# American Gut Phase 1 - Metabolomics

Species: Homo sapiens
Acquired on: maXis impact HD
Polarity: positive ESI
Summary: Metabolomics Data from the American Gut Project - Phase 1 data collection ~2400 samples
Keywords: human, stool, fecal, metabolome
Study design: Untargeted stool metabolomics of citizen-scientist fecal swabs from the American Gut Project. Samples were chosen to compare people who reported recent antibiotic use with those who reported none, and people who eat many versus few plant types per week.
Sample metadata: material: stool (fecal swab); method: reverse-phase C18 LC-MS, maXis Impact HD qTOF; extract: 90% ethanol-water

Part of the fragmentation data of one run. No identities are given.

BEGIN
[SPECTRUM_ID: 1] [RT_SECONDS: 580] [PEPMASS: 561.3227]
561.3238 <100>, 559.5118 <55>, 559.3798 <73>, 558.3817 <6>, 558.2901 <6>, 557.0079 <5>, 541.8410 <5>, 530.8514 <7>,
523.0225 <6>, 516.3325 <8>, 515.3192 <10>, 479.3333 <6>, 477.3951 <6>, 473.0185 <6>, 467.0814 <10>, 437.2042 <8>,
415.2319 <6>, 411.2939 <7>, 369.2191 <6>, 360.0182 <6>, 352.3564 <7>, 330.9122 <7>, 327.3454 <12>, 322.9268 <10>,
311.1619 <10>, 310.3136 <20>, 282.2834 <48>, 281.3026 <14>, 273.9370 <7>, 238.1453 <5>, 215.1366 <7>, 172.9804 <6>,
161.1142 <6>, 124.0845 <7>, 99.0798 <8>, 82.9413 <6>
END

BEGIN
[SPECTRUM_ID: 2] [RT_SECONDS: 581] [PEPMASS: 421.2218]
419.1052 <37>, 419.0067 <9>, 407.2990 <13>, 406.3668 <14>, 405.3260 <24>, 403.9789 <10>, 379.3094 <12>, 377.3316 <11>,
374.1646 <16>, 361.2416 <14>, 353.2603 <13>, 353.1574 <17>, 321.1450 <100>, 315.1614 <12>, 291.0032 <10>, 282.8144 <9>,
273.9894 <14>, 271.2755 <18>, 255.0995 <15>, 253.0264 <13>, 242.8465 <9>, 223.1143 <15>, 221.0568 <22>, 216.9244 <11>,
205.1051 <12>, 203.0447 <12>, 196.1254 <14>, 195.1194 <31>, 183.0734 <21>, 181.1988 <9>, 146.9854 <25>, 133.0825 <24>,
115.0764 <14>, 101.0583 <18>, 82.9465 <14>, 80.9478 <23>
END

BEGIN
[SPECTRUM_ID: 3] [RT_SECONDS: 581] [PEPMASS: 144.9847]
144.9836 <10>, 131.9648 <19>, 123.9582 <4>, 121.9655 <100>, 84.9567 <4>
END

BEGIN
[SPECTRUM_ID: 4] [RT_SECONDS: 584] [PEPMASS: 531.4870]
531.4898 <100>, 529.4016 <7>, 529.3764 <5>, 529.2968 <3>, 528.3735 <9>, 490.9465 <4>, 487.2831 <3>, 485.2998 <4>,
471.7862 <6>, 471.4771 <3>, 465.8750 <3>, 449.0050 <4>, 431.0125 <4>, 429.2778 <4>, 400.7163 <4>, 392.9835 <4>,
372.7837 <4>, 365.2313 <5>, 333.2228 <6>, 316.9863 <3>, 306.3191 <4>, 295.0901 <4>, 258.0835 <4>, 244.9626 <5>,
196.1037 <3>, 157.1252 <4>, 132.1121 <6>
END

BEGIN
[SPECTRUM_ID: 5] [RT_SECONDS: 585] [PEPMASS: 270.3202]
268.2611 <64>, 230.1373 <85>, 135.0044 <91>, 85.1032 <100>
END

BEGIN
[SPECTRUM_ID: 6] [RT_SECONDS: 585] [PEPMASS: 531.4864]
531.4916 <100>, 529.4116 <9>, 529.3464 <7>, 528.3236 <8>, 527.3098 <7>, 525.2935 <4>, 515.2922 <4>, 514.5038 <4>,
501.8575 <4>, 487.3523 <6>, 452.9305 <6>, 390.2060 <6>, 364.0097 <6>, 322.9618 <4>, 321.9615 <5>, 307.8041 <10>,
280.9305 <5>, 251.1897 <7>, 228.2063 <5>, 182.9611 <7>, 158.9643 <7>, 150.9233 <6>
END

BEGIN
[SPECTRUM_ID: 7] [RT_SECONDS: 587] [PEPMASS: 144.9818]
144.9833 <66>, 131.9614 <44>, 122.8701 <9>, 121.9669 <100>
END

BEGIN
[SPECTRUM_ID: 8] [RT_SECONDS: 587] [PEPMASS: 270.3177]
270.3167 <100>, 252.9249 <8>, 233.0364 <4>, 197.0844 <4>, 164.9958 <6>, 125.0809 <6>, 85.1001 <6>
END

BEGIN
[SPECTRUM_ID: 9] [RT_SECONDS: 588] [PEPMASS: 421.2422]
419.2737 <34>, 418.2535 <15>, 413.8089 <15>, 407.0165 <19>, 380.9950 <22>, 378.3142 <38>, 361.3242 <15>, 326.0332 <15>,
322.1723 <20>, 321.1445 <100>, 285.0645 <15>, 266.9179 <23>, 229.2178 <19>, 224.1677 <22>, 223.1175 <40>, 221.0565 <55>,
203.0394 <14>, 195.1238 <67>, 146.9825 <73>, 141.1704 <23>, 141.0902 <21>
END

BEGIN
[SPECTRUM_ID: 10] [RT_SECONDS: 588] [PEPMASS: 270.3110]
233.0721 <46>, 189.1162 <29>, 184.8873 <48>, 169.1964 <36>, 168.9549 <51>, 154.1474 <48>, 135.0049 <35>, 121.1048 <42>,
85.1035 <100>
END

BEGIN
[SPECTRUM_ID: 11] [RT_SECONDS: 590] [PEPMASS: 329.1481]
327.3817 <59>, 327.2509 <37>, 327.2183 <41>, 310.3101 <42>, 288.8073 <25>, 283.1526 <36>, 282.2842 <41>, 261.0605 <39>,
255.1297 <52>, 222.8831 <36>, 211.0936 <37>, 207.1034 <25>, 205.0512 <34>, 163.9251 <77>, 94.0641 <44>, 90.9766 <100>
END

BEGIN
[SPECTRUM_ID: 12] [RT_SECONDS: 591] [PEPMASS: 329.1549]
329.1595 <100>, 327.3890 <15>, 284.2170 <5>, 283.1440 <5>, 192.0351 <6>, 182.9981 <6>, 162.1182 <9>, 158.9636 <16>,
135.0006 <7>, 90.9774 <6>
END

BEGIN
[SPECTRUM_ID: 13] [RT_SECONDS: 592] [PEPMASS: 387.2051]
385.2623 <100>, 383.0933 <27>, 372.2315 <19>, 371.2290 <77>, 342.7648 <18>, 342.2035 <23>, 341.1884 <55>, 331.1734 <26>,
237.1489 <25>, 207.0369 <30>
END

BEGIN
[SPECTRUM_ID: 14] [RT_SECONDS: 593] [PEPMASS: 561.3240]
561.3234 <100>, 559.5210 <41>, 559.3755 <84>, 559.3155 <4>, 559.1325 <3>, 558.6270 <4>, 558.5556 <4>, 558.4413 <8>,
558.3145 <4>, 527.1050 <4>, 515.3047 <6>, 514.9092 <10>, 500.9932 <5>, 495.3131 <7>, 494.9641 <6>, 458.2746 <5>,
411.2663 <4>, 394.9853 <4>, 366.2647 <4>, 333.0765 <5>, 327.3523 <15>, 310.3130 <19>, 299.3025 <4>, 282.9641 <4>,
282.2876 <7>, 258.9106 <4>, 227.2007 <4>, 224.9934 <8>, 180.1239 <5>, 176.0594 <5>, 118.0654 <7>
END

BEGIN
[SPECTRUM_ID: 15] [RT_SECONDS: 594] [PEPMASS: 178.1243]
178.1233 <100>, 154.0121 <6>, 136.1051 <12>, 119.0513 <19>, 119.0355 <10>, 91.0539 <5>
END

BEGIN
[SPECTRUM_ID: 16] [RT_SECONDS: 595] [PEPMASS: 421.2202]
419.2827 <48>, 419.0910 <33>, 405.3279 <74>, 379.3079 <32>, 363.1715 <27>, 361.2269 <32>, 343.1909 <22>, 323.1530 <34>,
321.1413 <100>, 313.2036 <29>, 277.1167 <26>, 254.8249 <30>, 247.0729 <41>, 223.1266 <49>, 222.0549 <30>, 221.0531 <67>,
208.1309 <26>, 205.1093 <30>, 205.0796 <32>, 200.0585 <37>, 191.1059 <41>, 158.9642 <42>, 146.9827 <27>, 141.0932 <36>,
107.9675 <41>, 89.0617 <38>, 78.9784 <40>
END

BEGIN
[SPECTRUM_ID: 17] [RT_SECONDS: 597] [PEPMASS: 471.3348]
471.3338 <100>, 469.3221 <10>, 469.2308 <4>, 468.9880 <5>, 468.3625 <7>, 453.3436 <5>, 451.3301 <7>, 425.2695 <6>,
419.6801 <5>, 400.9922 <5>, 382.3672 <6>, 358.9683 <6>, 315.1877 <7>, 305.0943 <8>, 302.9599 <4>, 254.8855 <4>,
243.9520 <6>, 177.1123 <4>, 148.0844 <6>, 133.1032 <7>, 86.0865 <6>, 82.9466 <4>
END

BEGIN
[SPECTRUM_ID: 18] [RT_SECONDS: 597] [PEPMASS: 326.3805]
326.3764 <100>, 324.3635 <59>, 324.2197 <6>, 317.1813 <7>, 302.1871 <6>, 283.1585 <9>, 223.0542 <5>, 159.0322 <4>,
133.0872 <9>, 85.1008 <11>, 77.0066 <6>
END

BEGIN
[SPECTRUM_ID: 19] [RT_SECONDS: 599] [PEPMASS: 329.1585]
329.1593 <100>, 327.3797 <29>, 312.9884 <5>, 306.9775 <6>, 285.8401 <5>, 283.1537 <5>, 243.1224 <8>, 224.8617 <6>,
182.0810 <7>, 157.0237 <8>, 124.0917 <10>, 109.0309 <5>, 90.9763 <6>, 82.9446 <7>
END

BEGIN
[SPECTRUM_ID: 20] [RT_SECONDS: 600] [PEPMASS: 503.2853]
503.2850 <100>, 501.3595 <13>, 501.2879 <5>, 500.3720 <6>, 457.2666 <9>, 445.2371 <5>, 437.1780 <7>, 399.2180 <8>,
357.1785 <7>, 331.1684 <5>, 311.0021 <4>, 295.1930 <4>, 265.1776 <5>, 252.9526 <8>, 241.1093 <8>, 216.9183 <7>,
187.9974 <4>, 143.0063 <7>, 121.0248 <5>, 90.9753 <8>
END

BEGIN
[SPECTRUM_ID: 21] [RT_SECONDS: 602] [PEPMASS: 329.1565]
329.1551 <100>, 327.3849 <27>, 283.1550 <14>, 277.1763 <5>, 263.8954 <5>, 255.1025 <6>, 201.1260 <5>, 191.8998 <10>,
190.9733 <4>, 162.9057 <4>, 135.0002 <6>, 90.9780 <5>, 87.0436 <6>
END

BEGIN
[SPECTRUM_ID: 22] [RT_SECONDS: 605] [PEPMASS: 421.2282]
419.2825 <88>, 418.8912 <20>, 400.9493 <24>, 366.1932 <35>, 360.9702 <20>, 357.0417 <26>, 356.1335 <24>, 322.1382 <27>,
321.1426 <100>, 318.9768 <29>, 317.1920 <42>, 302.8978 <25>, 265.0795 <22>, 254.0995 <20>, 252.8723 <21>, 237.0983 <26>,
223.1195 <48>, 221.0556 <21>, 218.9084 <21>, 217.0798 <24>, 216.9674 <29>, 216.9007 <35>, 203.0443 <21>, 199.9939 <39>,
195.1239 <38>, 151.0912 <27>, 146.9833 <34>, 115.9673 <26>, 90.9769 <41>
END

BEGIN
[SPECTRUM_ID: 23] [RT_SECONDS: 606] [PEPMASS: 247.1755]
228.2352 <2>, 206.1389 <4>, 204.9887 <2>, 189.1126 <11>, 187.0984 <2>, 165.1123 <4>, 150.0887 <2>, 148.0854 <11>,
125.0916 <7>, 124.0868 <100>, 80.9467 <5>
END

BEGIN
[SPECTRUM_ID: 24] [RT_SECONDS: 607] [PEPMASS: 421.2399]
355.2445 <21>, 342.1981 <20>, 323.8063 <31>, 321.1429 <48>, 319.9638 <19>, 294.9302 <20>, 256.0102 <26>, 247.0700 <19>,
242.1765 <26>, 238.1797 <21>, 224.1244 <28>, 223.1169 <60>, 221.1551 <23>, 221.0544 <36>, 146.9796 <100>, 133.0877 <36>,
118.9692 <24>, 90.9771 <27>, 80.9541 <23>
END

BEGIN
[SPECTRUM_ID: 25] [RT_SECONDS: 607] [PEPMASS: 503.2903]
503.2866 <100>, 501.3745 <10>, 500.9883 <4>, 500.2697 <4>, 467.0095 <4>, 463.9880 <4>, 458.2690 <6>, 457.2215 <3>,
433.0143 <3>, 370.8288 <4>, 337.9002 <5>, 336.9744 <7>, 336.1016 <4>, 329.1268 <5>, 299.9368 <4>, 267.1615 <4>,
242.1834 <4>, 225.0418 <3>, 198.8354 <4>, 185.1181 <6>, 175.0351 <4>, 168.0453 <6>, 102.1302 <5>
END

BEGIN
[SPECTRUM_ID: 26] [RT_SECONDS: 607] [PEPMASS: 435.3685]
433.1891 <5>, 392.9949 <5>, 387.2639 <8>, 368.9992 <10>, 367.8990 <5>, 268.9953 <7>, 239.1367 <6>, 233.0547 <7>,
217.1196 <6>, 175.1413 <6>, 133.0670 <10>, 116.9935 <8>, 98.9850 <100>
END

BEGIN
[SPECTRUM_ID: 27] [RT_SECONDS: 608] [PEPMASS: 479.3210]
479.3221 <100>, 476.3047 <11>, 476.2548 <9>, 465.3774 <6>, 422.2297 <7>, 421.1984 <7>, 393.1230 <6>, 354.9724 <7>,
352.0132 <15>, 267.1487 <6>, 226.9490 <6>, 207.1997 <7>, 195.9984 <8>, 177.0107 <13>, 166.0931 <10>, 161.0959 <9>,
133.9830 <11>, 105.0677 <6>, 98.9832 <11>, 90.9752 <9>
END

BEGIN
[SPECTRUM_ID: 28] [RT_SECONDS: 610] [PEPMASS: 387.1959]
387.1975 <100>, 385.2552 <63>, 384.9435 <4>, 371.2303 <11>, 341.2032 <5>, 327.1341 <5>, 322.1530 <6>, 271.1556 <6>,
260.9379 <5>, 239.1593 <7>, 217.9280 <6>, 193.1216 <7>, 186.1364 <9>, 80.9489 <11>
END

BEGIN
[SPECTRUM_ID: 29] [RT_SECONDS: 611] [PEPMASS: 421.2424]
419.2831 <36>, 416.9531 <16>, 377.9677 <18>, 377.3222 <19>, 375.3106 <18>, 364.2112 <17>, 355.1140 <15>, 353.8803 <23>,
353.0572 <16>, 322.1526 <23>, 321.1404 <100>, 239.1462 <22>, 226.9498 <47>, 224.8770 <19>, 223.1268 <21>, 221.0536 <69>,
216.9252 <17>, 214.9750 <25>, 195.1192 <16>, 183.2125 <27>, 146.9816 <45>, 113.1269 <14>, 107.9705 <31>, 99.0464 <31>,
85.1038 <14>
END

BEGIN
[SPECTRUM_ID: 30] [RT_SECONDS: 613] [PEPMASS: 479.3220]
479.3219 <100>, 477.3077 <8>, 466.3477 <4>, 436.9768 <3>, 419.2357 <4>, 415.3364 <6>, 411.1520 <4>, 410.7762 <6>,
402.9632 <7>, 345.2317 <4>, 344.9621 <4>, 312.1364 <3>, 311.2880 <3>, 311.1424 <9>, 276.9464 <4>, 260.9843 <5>,
167.0717 <6>, 165.0159 <5>, 164.9292 <4>, 163.0027 <4>, 162.0125 <4>, 125.9776 <4>
END

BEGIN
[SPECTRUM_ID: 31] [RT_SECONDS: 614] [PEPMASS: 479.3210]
479.3232 <100>, 477.2692 <6>, 476.3760 <4>, 461.2550 <3>, 450.8750 <4>, 434.8743 <3>, 433.2180 <3>, 421.2121 <4>,
421.1803 <7>, 412.7026 <5>, 396.9875 <3>, 345.0577 <4>, 344.9737 <3>, 312.1403 <5>, 311.3057 <4>, 311.1281 <10>,
299.1077 <7>, 285.0122 <5>, 267.1195 <5>, 245.0108 <4>, 243.9163 <4>, 237.1423 <3>, 226.9546 <4>, 200.9572 <6>,
184.8910 <5>, 163.1739 <4>, 158.9651 <4>, 131.0065 <3>, 98.9850 <10>, 90.9732 <5>, 82.9460 <4>
END

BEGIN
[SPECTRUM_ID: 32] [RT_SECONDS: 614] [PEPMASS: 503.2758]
503.2820 <100>, 501.3839 <16>, 501.3419 <19>, 501.2914 <4>, 500.3416 <4>, 465.0557 <8>, 457.2832 <6>, 438.1582 <8>,
437.1871 <4>, 435.2284 <5>, 434.0007 <6>, 390.9511 <4>, 379.1736 <3>, 332.9939 <6>, 299.9742 <4>, 217.1003 <5>,
184.8879 <3>, 168.0839 <4>, 165.9229 <6>, 123.0415 <4>, 103.1344 <7>, 101.0679 <6>, 88.0495 <7>
END

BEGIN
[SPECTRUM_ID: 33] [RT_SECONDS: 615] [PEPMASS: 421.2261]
421.2322 <100>, 419.2773 <3>, 419.1970 <4>, 416.8997 <3>, 405.3172 <8>, 401.1537 <4>, 378.9721 <4>, 376.9811 <3>,
363.1818 <4>, 362.9919 <3>, 356.8549 <4>, 353.1480 <4>, 351.1483 <6>, 351.0089 <4>, 340.9077 <4>, 321.1371 <13>,
255.2397 <4>, 227.2035 <3>, 226.9464 <6>, 223.1156 <4>, 221.0499 <6>, 219.1015 <3>, 217.0849 <4>, 216.9208 <9>,
203.0468 <4>, 195.1205 <13>, 191.0233 <5>, 184.9811 <4>, 177.1124 <5>, 151.0968 <6>, 146.9785 <10>, 104.9908 <5>
END

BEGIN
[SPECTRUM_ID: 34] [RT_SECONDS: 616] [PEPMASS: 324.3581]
322.3536 <94>, 280.1826 <37>, 255.0550 <30>, 254.9818 <63>, 186.2161 <43>, 158.9572 <27>, 155.0445 <56>, 117.0940 <35>,
90.9767 <100>, 87.0431 <41>
END

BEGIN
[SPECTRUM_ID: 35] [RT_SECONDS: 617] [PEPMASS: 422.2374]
420.2970 <16>, 406.3181 <18>, 405.3161 <12>, 402.9847 <15>, 380.3080 <14>, 379.3054 <12>, 378.3167 <15>, 377.3309 <10>,
361.2017 <12>, 353.2645 <15>, 348.1059 <17>, 321.1394 <50>, 315.3256 <17>, 296.9322 <17>, 286.9523 <14>, 284.8773 <10>,
282.7519 <18>, 252.8881 <24>, 233.0758 <10>, 230.2231 <14>, 223.1043 <16>, 221.0538 <41>, 216.9260 <18>, 206.1250 <18>,
205.1074 <27>, 204.0580 <21>, 196.1324 <31>, 195.1200 <12>, 175.1494 <16>, 146.9828 <100>, 141.0866 <19>, 139.1122 <18>,
133.0887 <15>
END

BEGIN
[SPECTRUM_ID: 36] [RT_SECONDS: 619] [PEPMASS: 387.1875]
385.3080 <49>, 385.2548 <100>, 385.1878 <10>, 371.2217 <19>, 348.0720 <14>, 343.2146 <19>, 341.1925 <24>, 318.9926 <19>,
318.2099 <10>, 296.3235 <11>, 296.0517 <17>, 272.9914 <14>, 263.1535 <18>, 250.9589 <15>, 237.1414 <13>, 224.9054 <19>,
216.9218 <28>, 153.0901 <13>, 82.9486 <17>, 80.9476 <13>
END

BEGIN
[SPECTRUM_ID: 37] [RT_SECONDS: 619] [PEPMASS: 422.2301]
420.3364 <30>, 420.2881 <82>, 407.3269 <33>, 405.3119 <38>, 377.7192 <26>, 377.3327 <23>, 372.9392 <25>, 353.2717 <22>,
353.1920 <23>, 322.1510 <100>, 321.1455 <67>, 306.8547 <38>, 286.0490 <30>, 284.9727 <30>, 277.1441 <25>, 267.1492 <42>,
257.9525 <37>, 254.9844 <40>, 239.1429 <37>, 221.1208 <30>, 221.0543 <82>, 219.0627 <42>, 217.0525 <32>, 216.9260 <25>,
216.8651 <23>, 205.0477 <23>, 203.0501 <59>, 196.8611 <38>, 195.1238 <73>, 177.1094 <45>, 162.9999 <32>, 146.9830 <70>,
104.0890 <42>, 97.0977 <56>, 85.1048 <27>
END

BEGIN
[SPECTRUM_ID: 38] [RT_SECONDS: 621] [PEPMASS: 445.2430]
445.2401 <100>, 443.3401 <14>, 427.2243 <5>, 420.9515 <3>, 409.1613 <6>, 400.2409 <7>, 399.2384 <31>, 371.2572 <7>,
364.9788 <3>, 353.2315 <3>, 341.1888 <4>, 319.9493 <3>, 319.0950 <4>, 253.1622 <7>, 233.0266 <5>, 208.9672 <5>,
208.9150 <4>, 178.1127 <6>, 148.9361 <3>, 103.0373 <6>, 90.9775 <4>, 80.9456 <3>
END

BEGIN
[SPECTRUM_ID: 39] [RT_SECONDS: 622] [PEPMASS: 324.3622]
324.3632 <100>, 322.3484 <33>, 322.3079 <7>, 282.3148 <4>, 279.1798 <7>, 257.0215 <8>, 254.9773 <6>, 237.1062 <7>,
219.0049 <8>, 206.9740 <6>, 200.1805 <7>, 190.9028 <4>, 186.2239 <5>, 157.9233 <6>, 117.0900 <7>, 90.9747 <14>,
87.0423 <5>
END

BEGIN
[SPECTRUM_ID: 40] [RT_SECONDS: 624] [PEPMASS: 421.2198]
419.2685 <53>, 418.9863 <39>, 405.3275 <62>, 384.2298 <43>, 377.3246 <56>, 369.2367 <45>, 350.9883 <36>, 321.1413 <100>,
284.9765 <25>, 265.1694 <26>, 203.0537 <27>, 190.0053 <29>, 177.1157 <26>, 176.0627 <38>, 127.1108 <25>, 99.1168 <38>,
76.0439 <31>
END
